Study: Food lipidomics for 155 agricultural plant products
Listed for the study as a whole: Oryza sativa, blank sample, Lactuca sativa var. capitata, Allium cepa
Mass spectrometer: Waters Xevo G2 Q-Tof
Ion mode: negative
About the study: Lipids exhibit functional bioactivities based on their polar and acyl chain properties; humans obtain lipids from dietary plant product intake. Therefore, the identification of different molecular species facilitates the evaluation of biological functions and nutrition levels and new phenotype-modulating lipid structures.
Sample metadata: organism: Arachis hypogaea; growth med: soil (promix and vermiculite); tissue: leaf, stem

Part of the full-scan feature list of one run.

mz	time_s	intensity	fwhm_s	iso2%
231.9325	762	3.4e2	2	-
255.8246	763	5.3e2	1	-
324.7182	763	3.2e2	3	-
109.0424	763	9.2e2	3	-
182.8343	763	4.0e2	3	-
134.0359	763	2.1e2	2	-
187.9402	764	2.9e2	4	-
697.4850	764	6.2e2	2	-
694.4579	764	2.1e2	1	-
123.0580	764	2.4e2	1	-
324.7118	765	3.4e2	3	-
223.8410	765	2.4e2	2	-
160.8418	765	2.3e2	2	-
299.1969	765	2.1e2	3	-
696.4736	766	6.1e2	3	-
261.8933	766	3.7e2	2	-
122.0351	766	3.0e2	3	-
197.8013	766	2.8e2	2	-
137.0348	766	2.5e2	2	-
219.8459	766	7.6e2	2	-
697.4759	766	6.0e2	2	-
669.4458	767	7.5e2	4	-
693.4406	767	4.9e2	2	-
182.8368	767	2.3e2	2	-
734.4604	767	2.2e2	2	-
769.4465	767	2.0e2	2	-
288.7466	768	4.5e2	2	-
189.8565	768	2.6e2	2	-
197.8076	768	4.5e2	4	-
257.8195	768	7.0e2	1	-
697.4836	768	5.0e2	6	-
243.8912	768	2.7e2	2	-
101.9338	768	2.1e2	2	-
134.0351	768	2.0e2	5	-
261.8971	768	3.0e2	2	-
146.9637	769	4.7e2	2	-
699.5020	769	5.8e2	3	-
162.8385	769	3.3e2	3	-
189.8608	770	3.2e2	2	-
182.8391	770	2.3e2	3	-
669.4450	770	6.2e2	2	-
148.0541	770	2.8e2	4	-
695.4630	771	8.4e2	10	-
142.8832	771	3.8e2	2	-
136.0517	771	3.7e2	2	-
160.8428	771	3.5e2	5	-
174.9568	772	2.6e2	5	-
693.4520	772	4.4e2	5	-
322.7141	772	5.9e2	3	-
697.4731	773	5.5e2	3	-
221.8416	773	8.6e2	3	-
696.4648	773	4.3e2	2	-
218.8773	773	2.1e2	3	-
146.9664	774	4.1e2	3	-
320.7153	774	5.1e2	5	-
134.0382	774	4.0e2	1	-
299.8679	774	2.6e2	3	-
189.8599	774	2.2e2	3	-
174.9507	774	5.0e2	2	-
261.8887	774	2.9e2	3	-
182.8375	774	2.2e2	2	-
669.4519	775	6.5e2	3	-
142.8821	775	4.8e2	2	-
106.0390	775	3.4e2	3	-
257.8215	775	2.8e2	2	-
130.0414	776	2.2e2	2	-
134.0333	776	2.0e2	3	-
187.8647	776	2.6e2	2	-
162.8370	776	3.5e2	1	-
695.4537	777	6.2e2	3	-
672.4620	777	4.0e2	4	-
107.0252	777	3.4e2	2	-
322.7184	777	5.0e2	2	-
320.7184	777	7.0e2	4	-
109.0388	777	6.4e2	3	-
255.8241	777	3.7e2	3	-
693.4427	777	2.7e2	3	-
137.0071	778	2.7e2	2	-
142.8821	778	3.0e2	3	-
109.0419	779	8.6e2	2	-
158.9738	779	5.2e2	2	-
318.9322	779	3.7e2	2	-
144.8793	779	6.0e2	2	-
174.9538	780	6.6e2	3	-
187.8617	780	4.1e2	2	-
160.8416	780	3.7e2	5	-
324.7117	780	2.7e2	2	-
819.5252	780	2.4e2	2	-
320.7137	780	4.8e2	3	-
158.9772	780	2.8e2	4	-
182.8358	781	2.0e2	2	-
819.5179	781	3.9e2	2	-
322.7140	782	5.1e2	4	-
261.8935	782	4.1e2	5	-
106.0401	782	2.5e2	1	-
304.9171	782	3.4e2	3	-
697.4811	783	4.2e2	2	-
699.4894	783	2.7e2	2	-
318.7205	783	2.6e2	2	-
136.0503	784	3.3e2	2	-
